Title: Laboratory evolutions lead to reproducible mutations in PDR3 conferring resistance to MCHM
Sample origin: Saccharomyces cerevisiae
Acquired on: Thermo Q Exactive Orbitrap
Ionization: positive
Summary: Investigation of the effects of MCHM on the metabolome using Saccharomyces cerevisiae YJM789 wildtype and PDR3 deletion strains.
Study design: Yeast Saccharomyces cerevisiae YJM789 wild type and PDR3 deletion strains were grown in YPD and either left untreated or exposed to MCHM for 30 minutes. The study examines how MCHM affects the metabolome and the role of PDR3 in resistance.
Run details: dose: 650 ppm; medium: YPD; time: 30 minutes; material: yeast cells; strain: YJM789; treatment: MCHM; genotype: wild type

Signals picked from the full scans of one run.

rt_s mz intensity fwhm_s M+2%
84 190.107 6.4e5 3 -
84 342.239 5.0e5 3 -
84 248.174 2.5e5 6 -
84 262.188 1.9e5 15 -
85 103.055 1.8e6 3 -
85 302.150 8.5e5 4 -
85 261.170 4.0e5 25 -
86 262.098 1.7e6 4 -
86 145.050 1.7e6 2 -
86 204.087 1.5e6 9 -
86 85.029 9.2e5 3 -
86 127.039 8.9e5 2 -
86 163.060 7.2e5 6 -
86 203.053 6.2e5 6 -
86 219.077 5.1e5 5 -
86 107.050 2.9e6 3 -
86 77.039 1.8e6 4 -
86 91.055 1.6e6 4 -
86 57.022 1.4e6 3 -
86 75.032 1.2e6 5 -
86 175.087 1.1e6 6 -
86 79.055 1.0e6 3 -
86 121.078 1.0e6 4 -
86 73.029 7.7e5 5 -
86 91.381 2.4e5 10 -
87 69.070 2.0e6 4 -
87 55.055 1.2e6 4 -
87 244.129 1.1e6 4 -
87 87.094 6.3e5 4 -
88 136.048 1.7e6 5 -
88 743.252 8.6e5 7 -
88 234.149 6.4e5 5 -
88 125.082 4.5e5 6 -
88 69.034 2.5e5 8 -
89 146.060 2.8e6 5 -
89 152.022 2.1e6 4 -
89 130.065 1.4e6 3 -
89 200.165 9.2e5 3 -
89 115.076 6.3e5 3 -
90 279.134 2.4e6 2 -
90 111.021 1.9e6 4 -
90 326.148 7.6e5 4 -
90 171.186 6.1e5 2 -
90 74.024 5.2e5 7 -
90 178.123 4.5e5 43 -
90 57.046 3.0e5 10 -
90 213.124 2.7e6 3 -
90 196.049 2.5e6 2 -
90 151.058 2.1e6 2 -
90 134.035 1.9e6 2 -
90 135.028 1.9e6 2 -
90 209.996 1.7e6 2 -
90 143.082 1.5e6 2 -
90 56.050 1.4e6 8 -
90 102.056 1.1e6 2 -
90 151.055 1.1e6 2 -
90 281.009 7.2e5 3 -
90 84.912 5.2e5 6 -
91 176.009 1.6e6 3 -
91 423.201 1.5e6 3 -
91 241.998 1.4e6 5 -
91 157.097 1.3e6 4 -
91 309.932 1.1e6 2 -
91 96.081 9.8e5 3 -
91 58.066 9.7e5 4 -
91 275.944 9.0e5 2 -
91 461.156 7.7e5 3 -
91 59.050 4.8e5 6 -
91 393.893 4.8e5 2 -
91 243.996 3.6e5 2 -
91 409.921 3.2e5 4 -
91 131.118 2.7e5 3 -
92 124.923 2.5e6 3 -
92 178.024 2.0e6 3 -
92 281.150 2.0e6 3 -
92 237.988 1.4e6 2 -
92 291.051 1.1e6 3 -
92 119.093 1.0e6 2 -
92 119.093 9.8e5 3 -
92 277.959 9.7e5 2 -
92 208.014 9.3e5 6 -
92 245.161 8.5e5 3 -
92 112.896 8.3e5 8 -
92 190.912 7.3e5 6 -
92 297.004 6.4e5 4 -
92 358.835 5.4e5 5 -
92 360.362 5.3e5 6 -
92 304.300 3.7e5 6 -
92 276.871 3.6e5 6 -
92 194.855 3.5e5 8 -
92 84.045 3.1e5 4 -
92 284.331 2.7e5 6 -
92 280.819 2.6e5 6 -
92 114.893 2.6e5 8 -
92 539.298 2.5e5 10 -
92 132.531 2.1e5 10 -
92 90.092 1.9e5 10 -
93 350.088 1.6e6 2 -
93 148.043 1.0e6 3 -
93 237.087 8.8e5 4 -
93 359.229 5.7e5 5 -
93 272.161 5.6e5 2 -
93 185.999 5.5e5 2 -
93 83.050 5.3e5 5 -
93 139.915 5.0e5 9 -
93 183.113 3.2e5 6 -
93 174.896 2.9e5 9 -
93 445.293 1.7e5 9 -
94 299.020 2.0e6 2 -
94 432.958 1.7e6 3 -
94 171.113 1.7e6 3 -
94 249.061 1.2e6 6 -
94 350.994 1.0e6 3 -
94 150.078 7.5e5 5 -
94 374.229 4.3e5 3 -
94 177.135 4.0e5 3 -
94 441.189 2.6e5 10 -
94 429.298 2.0e5 10 -
95 374.809 2.7e6 5 -
95 458.770 2.5e6 3 -
95 116.082 2.0e6 3 -
95 371.229 2.0e6 2 -
95 267.134 1.8e6 3 -
95 274.873 1.5e6 6 -
95 542.732 1.4e6 4 -
95 324.132 8.9e5 3 -
95 460.768 8.6e5 5 -
95 409.185 8.4e5 3 -
95 376.807 7.7e5 5 -
95 544.730 6.8e5 4 -
95 309.062 6.3e5 5 -
95 626.693 6.1e5 3 -
95 362.088 4.8e5 3 -
95 294.844 4.1e5 5 -
95 121.017 3.4e5 6 -
95 80.988 3.4e5 6 -
95 442.796 3.3e5 5 -
95 393.023 3.3e5 3 -
95 628.691 3.2e5 4 -
95 256.982 3.0e5 6 -
95 255.134 2.0e5 3 -
95 126.921 1.8e5 3 -
95 210.882 1.8e5 4 -
95 382.763 1.7e5 3 -
95 173.202 1.6e5 11 -
95 232.811 1.4e5 4 -
95 212.843 2.4e6 8 -
95 170.033 1.6e6 3 -
95 332.218 8.1e5 4 -
95 129.066 7.0e5 2 -
95 453.168 6.4e5 11 -
95 296.804 6.2e5 6 -
95 429.271 5.6e5 3 -
95 214.841 5.4e5 9 -
95 387.271 4.8e5 3 -
95 380.765 4.3e5 6 -
95 401.266 4.1e5 10 -
95 289.141 2.3e5 10 -
95 298.802 2.2e5 3 -
95 347.183 1.9e5 6 -
95 297.110 1.7e5 6 -
96 87.045 2.9e6 3 -
96 341.955 2.9e6 3 -
96 251.150 2.3e6 5 -
96 86.061 2.3e6 3 -
96 147.044 2.2e6 2 -
96 176.071 2.2e6 3 -
96 425.916 2.0e6 3 -
96 119.050 1.9e6 2 -
96 137.079 1.4e6 2 -
96 262.119 1.0e6 3 -
96 242.019 9.5e5 2 -
96 230.187 8.1e5 3 -
96 183.078 7.6e5 2 -
96 118.066 5.5e5 4 -
96 385.271 4.0e5 9 -
96 176.885 3.7e5 8 -
96 277.105 3.4e5 10 -
96 107.049 3.3e5 3 -
96 321.131 2.3e5 11 -
96 311.126 1.4e5 6 -
96 385.162 1.3e5 5 -
96 383.147 1.0e5 4 -
97 360.213 2.1e6 3 -
97 83.058 5.1e5 5 -
97 243.134 5.0e5 5 -
97 489.931 1.9e5 8 -
97 456.282 1.9e5 4 -
97 145.170 1.7e5 12 -
97 345.131 1.7e5 9 -
97 231.099 1.6e5 6 -
97 169.170 1.0e5 6 -
98 577.275 2.7e6 3 -
98 174.887 2.5e6 9 -
98 615.231 2.2e6 3 -
98 298.117 2.2e6 3 -
98 279.134 2.2e6 3 -
98 157.097 1.7e6 3 -
98 357.240 1.2e6 9 -
98 117.103 1.1e6 3 -
